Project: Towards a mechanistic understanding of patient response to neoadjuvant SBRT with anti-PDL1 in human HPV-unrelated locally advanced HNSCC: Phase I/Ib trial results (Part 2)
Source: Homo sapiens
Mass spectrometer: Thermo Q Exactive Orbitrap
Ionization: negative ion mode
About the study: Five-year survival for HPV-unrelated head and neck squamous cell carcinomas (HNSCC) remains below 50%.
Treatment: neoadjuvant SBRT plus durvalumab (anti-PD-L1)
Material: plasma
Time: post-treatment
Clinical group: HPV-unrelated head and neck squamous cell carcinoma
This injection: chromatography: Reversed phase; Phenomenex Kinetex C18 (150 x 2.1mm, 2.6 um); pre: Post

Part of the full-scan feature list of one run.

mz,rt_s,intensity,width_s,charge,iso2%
165.020,133,1.3e5,17,-,-
176.020,133,1.1e5,24,-,-
172.038,133,1.1e5,18,-,-
239.068,133,1.1e5,23,-,-
214.036,133,1.1e5,21,-,-
229.047,133,1.1e5,19,-,-
192.031,133,1.1e5,24,-,-
224.057,133,9.5e4,20,-,-
172.051,133,9.2e4,21,-,-
210.053,133,9.1e4,22,-,-
199.025,133,8.2e4,14,-,-
240.064,133,8.2e4,18,-,-
208.037,133,7.9e4,18,-,-
170.022,133,7.9e4,16,-,-
147.019,133,7.8e4,16,-,-
208.026,133,7.3e4,14,-,-
228.052,133,7.0e4,22,-,-
295.807,133,7.0e4,12,-,-
176.046,133,7.0e4,18,-,-
140.012,133,7.0e4,14,-,-
251.069,133,6.6e4,16,-,-
184.050,133,6.6e4,20,-,-
189.052,133,6.5e4,18,-,-
122.011,133,6.3e4,19,-,-
233.058,133,6.2e4,23,-,-
187.045,133,5.8e4,20,-,-
133.022,133,5.5e4,23,-,-
188.033,133,5.3e4,13,-,-
178.036,133,5.1e4,11,-,-
139.014,133,4.6e4,20,-,-
211.062,133,4.6e4,23,-,-
192.015,133,4.6e4,21,-,-
175.049,133,4.5e4,5,-,-
235.037,133,4.4e4,19,-,-
209.046,133,4.4e4,22,-,-
151.014,133,4.1e4,23,-,-
164.009,133,3.9e4,13,-,-
253.048,133,3.9e4,18,-,-
178.024,133,3.9e4,4,-,-
162.053,133,3.8e4,13,-,-
176.009,133,3.3e4,3,-,-
231.042,133,3.2e4,3,-,-
160.038,133,2.0e5,21,-,-
189.041,133,1.6e5,19,-,-
183.054,133,1.4e5,21,-,-
237.053,133,1.0e5,21,-,-
181.026,133,1.0e5,17,-,-
254.079,133,7.3e4,19,-,-
157.027,133,6.2e4,11,-,-
192.052,133,6.0e4,18,-,-
215.057,133,4.6e4,15,-,-
150.049,133,4.5e4,7,-,-
254.043,133,4.5e4,9,-,-
214.048,133,4.1e4,9,-,-
203.044,133,3.3e4,8,-,-
188.020,134,1.1e5,22,-,-
235.073,134,9.6e4,23,-,-
238.048,134,8.8e4,25,-,-
199.062,134,8.7e4,23,-,-
182.010,134,8.5e4,16,-,-
199.049,134,5.5e4,20,-,-
247.073,134,4.7e4,14,-,-
188.045,134,4.6e4,22,-,-
212.021,134,4.4e4,10,-,-
179.023,134,4.2e4,9,-,-
131.024,134,4.2e4,3,-,-
181.015,134,3.8e4,19,-,-
186.005,134,3.7e4,7,-,-
249.064,134,3.7e4,3,-,-
239.032,134,3.7e4,12,-,-
240.052,134,3.6e4,3,-,-
182.023,134,3.5e4,6,-,-
160.014,134,1.8e5,19,-,-
114.008,134,1.7e5,1,-,-
221.058,134,1.7e5,23,-,-
208.062,134,1.3e5,22,-,-
170.010,134,1.3e5,21,-,-
169.026,134,1.2e5,18,-,-
158.022,134,1.2e5,21,-,-
250.084,134,1.0e5,24,-,-
168.043,134,9.9e4,14,-,-
156.019,134,9.7e4,21,-,-
156.043,134,9.6e4,20,-,-
156.007,134,8.8e4,18,-,-
173.010,134,8.5e4,18,-,-
175.044,134,8.1e4,21,-,-
118.023,134,8.1e4,18,-,-
152.045,134,8.1e4,24,-,-
197.034,134,7.0e4,15,-,-
264.064,134,6.9e4,15,-,-
109.014,134,6.8e4,19,-,-
149.035,134,6.2e4,19,-,-
224.032,134,6.1e4,16,-,-
227.032,134,6.1e4,18,-,-
109.027,134,6.0e4,18,-,-
140.045,134,6.0e4,21,-,-
157.038,134,6.0e4,22,-,-
184.038,134,5.4e4,21,-,-
211.049,134,5.2e4,13,-,-
168.019,134,4.9e4,18,-,-
213.041,134,4.6e4,21,-,-
134.011,134,4.2e4,11,-,-
94.028,134,4.0e4,12,-,-
203.068,134,4.0e4,17,-,-
186.053,134,3.8e4,8,-,-
197.070,134,3.4e4,3,-,-
262.048,134,3.1e4,4,-,-
128.024,134,1.4e5,20,-,-
194.021,135,3.3e4,5,-,-
121.039,135,1.6e5,24,-,-
154.040,135,1.1e5,14,-,-
171.018,135,7.3e4,16,-,-
81.044,135,6.6e4,15,-,-
153.020,135,6.1e4,23,-,-
186.030,135,4.6e4,19,-,-
193.051,135,4.3e4,12,-,-
255.063,135,4.2e4,23,-,-
174.005,135,4.1e4,18,-,-
185.070,135,3.5e4,16,-,-
136.038,135,3.3e4,2,-,-
194.046,136,2.0e5,23,-,-
79.016,136,2.0e5,16,-,-
129.032,136,1.9e5,20,-,-
114.008,136,1.8e5,5,-,-
79.029,136,1.7e5,17,-,-
137.046,136,1.6e5,19,-,-
115.014,136,1.6e5,18,-,-
121.003,136,1.6e5,19,-,-
123.006,136,1.5e5,18,-,-
119.048,136,1.5e5,16,-,-
211.037,136,1.4e5,21,-,-
104.011,136,1.4e5,17,-,-
96.019,136,1.4e5,20,-,-
106.016,136,1.4e5,16,-,-
109.998,136,1.3e5,18,-,-
129.019,136,1.3e5,18,-,-
215.068,136,1.2e5,18,-,-
67.029,136,1.2e5,15,-,-
80.024,136,1.2e5,17,-,-
139.025,136,1.1e5,18,-,-
167.020,136,1.1e5,19,-,-
77.013,136,1.1e5,11,-,-
148.038,136,1.0e5,23,-,-
118.015,136,9.7e4,22,-,-
94.040,136,9.3e4,23,-,-
85.003,136,9.2e4,19,-,-
125.034,136,9.1e4,24,-,-
137.022,136,8.6e4,18,-,-
148.001,136,8.0e4,18,-,-
150.017,136,6.8e4,19,-,-
134.022,136,6.7e4,16,-,-
161.033,136,6.6e4,18,-,-
137.009,136,6.4e4,20,-,-
266.080,136,6.4e4,23,-,-
180.040,136,6.3e4,21,-,-
147.043,136,6.3e4,12,-,-
203.057,136,6.2e4,24,-,-
124.998,136,6.0e4,21,-,-
173.065,136,5.9e4,22,-,-
135.042,136,5.9e4,18,-,-
127.014,136,5.5e4,20,-,-
162.017,136,5.5e4,19,-,-
174.053,136,5.3e4,18,-,-
127.016,136,5.3e4,20,-,-
159.049,136,5.3e4,19,-,-
181.035,136,4.7e4,11,-,-
164.057,136,4.6e4,24,-,-
228.064,136,4.5e4,18,-,-
116.011,136,4.0e4,7,-,-
114.018,136,3.9e4,6,-,-
129.045,136,3.6e4,4,-,-
249.064,136,3.5e4,6,-,-
173.022,136,3.5e4,3,-,-
268.095,136,3.2e4,3,-,-
171.054,136,1.2e5,14,-,-
165.004,136,1.1e5,17,-,-
157.034,136,8.3e4,15,-,-
262.085,136,6.4e4,15,-,-
185.065,136,5.4e4,22,-,-
173.029,136,4.8e4,17,-,-
195.054,136,4.6e4,21,-,-
124.027,136,4.6e4,7,-,-
173.070,136,3.9e4,21,-,-
214.060,136,3.5e4,6,-,-
136.033,136,3.3e4,8,-,-
174.017,137,5.3e4,19,-,-
224.068,137,1.1e5,23,-,-
134.058,137,1.1e5,21,-,-
266.116,137,6.4e4,13,-,-
197.065,137,4.2e4,17,-,-
232.037,137,4.1e4,16,-,-
227.068,138,1.8e5,23,-,-
121.022,138,1.4e5,19,-,-
133.027,138,1.4e5,17,-,-
193.026,138,1.4e5,20,-,-
236.069,138,1.3e5,24,-,-
201.052,138,1.3e5,21,-,-
222.053,138,1.3e5,24,-,-
176.057,138,1.3e5,24,-,-
158.054,138,1.2e5,21,-,-
